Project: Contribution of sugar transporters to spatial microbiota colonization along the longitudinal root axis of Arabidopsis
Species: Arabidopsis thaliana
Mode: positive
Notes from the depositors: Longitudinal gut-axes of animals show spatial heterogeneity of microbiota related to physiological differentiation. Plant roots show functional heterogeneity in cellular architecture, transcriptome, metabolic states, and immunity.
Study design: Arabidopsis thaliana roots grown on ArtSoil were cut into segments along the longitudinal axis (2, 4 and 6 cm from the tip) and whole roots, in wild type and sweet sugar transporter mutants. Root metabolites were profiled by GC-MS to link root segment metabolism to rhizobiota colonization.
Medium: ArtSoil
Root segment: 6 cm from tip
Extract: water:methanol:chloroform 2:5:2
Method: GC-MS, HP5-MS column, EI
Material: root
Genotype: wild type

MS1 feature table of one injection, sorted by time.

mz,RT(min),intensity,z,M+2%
140.068,19.84,1.4e4,-,-
101.009,19.84,1.4e4,-,-
115.054,19.84,1.3e4,-,-
360.173,19.84,1.3e4,-,-
239.068,19.84,1.3e4,1,-
77.027,19.84,1.3e4,-,-
99.029,19.84,1.3e4,-,-
377.178,19.84,1.2e4,-,-
167.064,19.84,1.2e4,-,-
277.156,19.84,1.2e4,-,-
83.050,19.84,1.2e4,-,-
83.017,19.84,1.1e4,-,-
433.220,19.84,1.1e4,1,-
359.165,19.84,1.1e4,-,-
375.189,19.84,1.1e4,-,-
161.085,19.84,1.0e4,-,-
202.098,19.84,1.0e4,-,-
467.231,19.84,1.0e4,1,32
187.081,19.84,9.9e3,-,-
481.246,19.84,9.9e3,1,31
102.051,19.84,9.6e3,-,-
335.166,19.84,9.5e3,1,-
234.112,19.84,9.4e3,-,-
61.014,19.84,9.4e3,-,-
85.045,19.84,9.1e3,-,-
379.176,19.84,8.6e3,-,-
119.003,19.84,8.5e3,-,-
182.079,19.84,8.0e3,-,-
381.188,19.84,8.0e3,-,-
116.064,19.84,7.6e3,-,-
97.035,19.84,7.5e3,-,-
263.118,19.84,7.5e3,-,-
270.119,19.84,7.3e3,-,-
114.051,19.84,7.3e3,-,-
378.180,19.84,7.1e3,-,-
125.047,19.84,7.1e3,-,-
87.029,19.84,6.9e3,-,-
393.190,19.84,6.8e3,-,-
290.137,19.84,6.7e3,-,-
343.165,19.84,6.5e3,-,-
